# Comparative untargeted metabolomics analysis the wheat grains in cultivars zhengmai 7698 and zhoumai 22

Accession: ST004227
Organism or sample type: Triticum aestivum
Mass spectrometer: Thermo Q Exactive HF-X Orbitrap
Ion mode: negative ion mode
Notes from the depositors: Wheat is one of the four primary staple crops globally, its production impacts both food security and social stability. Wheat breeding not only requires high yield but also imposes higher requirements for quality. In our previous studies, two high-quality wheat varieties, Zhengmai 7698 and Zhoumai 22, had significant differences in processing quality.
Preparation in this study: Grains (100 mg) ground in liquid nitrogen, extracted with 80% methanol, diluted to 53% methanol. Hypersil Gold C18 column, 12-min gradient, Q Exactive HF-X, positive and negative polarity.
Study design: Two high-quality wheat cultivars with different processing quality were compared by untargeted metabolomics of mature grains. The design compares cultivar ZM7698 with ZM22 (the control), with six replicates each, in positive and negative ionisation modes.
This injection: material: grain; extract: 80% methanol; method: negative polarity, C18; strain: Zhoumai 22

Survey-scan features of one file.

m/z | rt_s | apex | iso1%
203.067 | 80 | 1.4e6 | -
225.061 | 80 | 9.8e6 | -
221.066 | 80 | 9.6e6 | -
154.044 | 80 | 7.4e6 | -
271.049 | 80 | 6.7e6 | -
606.074 | 80 | 5.9e6 | -
227.077 | 80 | 4.2e6 | -
193.013 | 80 | 4.1e6 | -
696.189 | 80 | 3.1e6 | -
118.050 | 80 | 2.9e6 | -
343.124 | 80 | 2.8e6 | -
338.067 | 80 | 2.5e6 | -
347.119 | 80 | 2.2e6 | -
228.054 | 80 | 2.1e6 | -
182.996 | 80 | 1.9e6 | -
325.078 | 80 | 1.8e6 | -
516.161 | 80 | 1.6e6 | -
206.066 | 80 | 1.4e6 | -
197.066 | 81 | 9.7e6 | -
495.112 | 81 | 7.0e6 | 18
517.163 | 81 | 5.0e6 | 23
114.030 | 81 | 4.1e6 | -
556.164 | 81 | 3.2e6 | -
718.217 | 81 | 2.9e6 | -
256.059 | 81 | 2.7e6 | -
494.165 | 81 | 2.6e6 | -
560.148 | 81 | 2.3e6 | -
407.096 | 81 | 2.0e6 | -
473.162 | 81 | 9.3e6 | -
656.217 | 81 | 8.6e6 | 30
537.167 | 81 | 8.2e6 | 24
453.101 | 81 | 6.5e6 | -
474.146 | 81 | 6.3e6 | -
1115.412 | 81 | 6.3e6 | -
415.146 | 81 | 5.2e6 | -
722.201 | 81 | 5.0e6 | -
579.178 | 81 | 4.9e6 | -
349.090 | 81 | 4.7e6 | -
539.047 | 81 | 4.1e6 | -
836.280 | 81 | 4.0e6 | -
587.158 | 81 | 3.6e6 | -
953.358 | 81 | 3.4e6 | -
541.097 | 81 | 2.7e6 | -
376.706 | 81 | 2.4e6 | -
818.269 | 81 | 2.2e6 | -
379.216 | 81 | 2.2e6 | -
319.080 | 81 | 1.6e6 | -
221.503 | 81 | 1.5e6 | -
669.210 | 81 | 9.9e6 | -
998.333 | 81 | 7.5e6 | 34
1277.462 | 81 | 4.9e6 | -
499.153 | 81 | 4.5e6 | -
379.054 | 81 | 3.8e6 | -
190.071 | 81 | 1.6e6 | -
538.487 | 81 | 1.4e6 | -
679.216 | 82 | 7.2e6 | 36
661.206 | 82 | 6.1e6 | -
699.219 | 82 | 4.6e6 | -
578.194 | 82 | 4.6e6 | -
691.185 | 82 | 4.1e6 | -
477.146 | 82 | 3.8e6 | -
541.087 | 82 | 3.0e6 | -
195.033 | 82 | 2.9e6 | -
189.087 | 82 | 2.8e6 | -
741.229 | 82 | 2.6e6 | -
235.045 | 82 | 2.2e6 | -
377.471 | 82 | 2.1e6 | -
1279.461 | 82 | 2.0e6 | -
539.797 | 82 | 2.0e6 | -
376.630 | 82 | 1.7e6 | -
281.088 | 83 | 9.2e6 | -
1025.296 | 83 | 7.4e6 | 41
538.910 | 83 | 6.8e6 | -
337.078 | 83 | 6.5e6 | -
1160.384 | 83 | 6.1e6 | 66
603.143 | 83 | 6.0e6 | -
645.189 | 83 | 5.5e6 | -
221.507 | 83 | 5.2e6 | -
204.087 | 83 | 4.5e6 | -
379.071 | 83 | 4.5e6 | -
539.358 | 83 | 3.9e6 | -
387.144 | 83 | 3.8e6 | -
657.165 | 83 | 3.7e6 | -
499.170 | 83 | 3.0e6 | -
599.149 | 83 | 2.8e6 | -
134.784 | 83 | 2.6e6 | -
357.086 | 83 | 2.6e6 | -
372.093 | 83 | 2.1e6 | -
125.790 | 83 | 1.8e6 | -
339.093 | 83 | 1.4e6 | -
503.127 | 83 | 8.2e6 | -
272.089 | 83 | 6.2e6 | -
221.510 | 83 | 6.2e6 | -
188.056 | 83 | 4.9e6 | -
377.227 | 83 | 4.9e6 | -
119.033 | 83 | 4.8e6 | -
193.071 | 83 | 4.5e6 | -
648.199 | 83 | 4.3e6 | -
539.380 | 83 | 4.2e6 | -
1187.347 | 83 | 3.7e6 | 71
